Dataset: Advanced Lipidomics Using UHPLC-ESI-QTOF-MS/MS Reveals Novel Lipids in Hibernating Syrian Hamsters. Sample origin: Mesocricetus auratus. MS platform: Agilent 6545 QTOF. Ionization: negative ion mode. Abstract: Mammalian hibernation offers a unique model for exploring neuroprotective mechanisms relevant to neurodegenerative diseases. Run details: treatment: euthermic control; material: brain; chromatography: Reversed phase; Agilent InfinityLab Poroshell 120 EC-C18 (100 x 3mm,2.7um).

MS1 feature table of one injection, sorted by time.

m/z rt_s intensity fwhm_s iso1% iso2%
1472.149 669 3.9e3 6 96 46
867.598 669 1.4e3 11 - -
774.625 669 1.2e3 7 - -
299.258 669 1.1e3 22 - -
754.561 669 1.0e3 19 - -
903.568 670 5.2e3 7 - -
395.313 670 2.8e3 49 - -
869.647 670 1.6e3 7 - -
441.262 670 1.4e3 63 - -
994.641 670 5.2e3 7 55 20
1062.820 670 3.5e3 7 65 36
1016.623 670 3.4e3 7 56 18
850.544 670 3.4e3 7 46 91
899.679 670 2.6e3 7 - -
815.618 670 2.4e3 6 - -
1082.789 670 2.4e3 7 - -
854.577 670 2.0e3 9 - -
1111.823 670 1.4e3 7 61 -
1098.625 670 1.2e3 7 48 -
870.645 671 7.9e3 7 46 15
768.553 671 5.5e3 8 45 -
1048.805 671 4.0e3 7 66 33
956.560 671 3.4e3 6 - -
1076.835 671 3.3e3 7 64 28
1054.885 671 1.3e3 6 75 -
812.571 671 1.1e3 7 51 -
868.600 671 1.0e3 13 - -
213.185 671 1.0e3 17 - -
341.268 671 1.0e3 19 - -
902.565 671 8.4e3 7 - -
1096.804 671 2.8e3 7 69 33
904.570 671 2.2e3 7 - -
1038.563 671 1.2e3 6 77 -
898.676 672 5.2e3 7 - -
1564.175 672 2.7e3 5 88 51
1024.040 672 2.2e3 125 33 -
1110.820 672 2.0e3 7 - -
1083.793 672 1.5e3 7 - -
900.679 672 1.0e3 7 - -
795.612 672 9.9e2 5 - -
900.563 672 9.6e2 6 - -
1090.848 672 1.5e3 7 60 -
889.634 672 1.2e3 9 - -
957.564 673 1.7e3 7 45 -
876.559 673 2.8e3 7 50 -
1088.836 673 2.5e3 5 68 -
1054.555 673 2.0e3 11 67 -
1042.638 673 1.8e3 6 - -
1590.192 673 1.4e3 4 107 54
956.612 674 8.7e3 4 56 29
896.658 674 5.6e3 5 56 -
928.583 674 5.4e3 5 64 -
924.692 674 3.9e3 5 51 17
1074.820 674 3.0e3 4 62 -
838.594 674 2.1e3 3 53 -
1102.852 674 2.1e3 5 67 34
841.634 674 2.0e3 4 - -
822.626 674 1.9e3 5 53 -
648.286 674 1.7e3 25 37 -
880.594 674 1.5e3 6 - -
917.557 674 1.2e3 8 - -
812.529 674 1.1e3 15 - -
294.179 674 1.1e3 30 - -
842.631 674 7.1e3 5 48 -
881.648 674 6.5e3 5 - -
972.552 674 5.0e3 11 50 -
1020.656 674 3.3e3 7 57 20
1108.805 674 2.1e3 4 65 -
960.635 674 2.0e3 8 57 -
1122.820 674 1.8e3 5 80 46
1136.837 674 1.4e3 4 85 -
895.662 674 1.3e3 5 - -
928.670 674 1.3e3 4 56 -
542.493 674 1.2e3 5 - -
725.530 675 7.7e3 10 - -
878.555 675 1.9e3 5 66 -
756.553 675 1.6e3 9 45 -
1043.641 675 9.7e2 9 - -
1522.163 675 3.5e3 4 104 -
566.283 675 1.5e3 25 40 -
787.593 675 1.1e3 6 - -
1548.180 676 8.4e3 4 102 52
1476.074 676 2.2e3 7 85 -
703.547 676 4.0e3 9 - -
1454.093 676 3.4e3 7 95 46
779.578 676 1.9e3 7 - -
862.695 676 1.8e3 5 76 -
824.523 676 1.5e3 10 49 -
1478.091 677 5.6e3 5 76 40
916.555 677 2.6e3 10 - -
811.526 677 2.1e3 10 - -
730.558 677 1.1e3 16 - -
890.726 677 6.4e3 6 66 24
876.711 677 5.7e3 5 61 26
1500.075 677 3.1e3 5 96 93
884.774 677 2.3e3 7 65 31
974.557 677 1.0e3 13 - -
639.571 677 9.9e2 7 - -
842.727 678 8.4e3 7 56 21
856.742 678 7.9e3 7 58 24
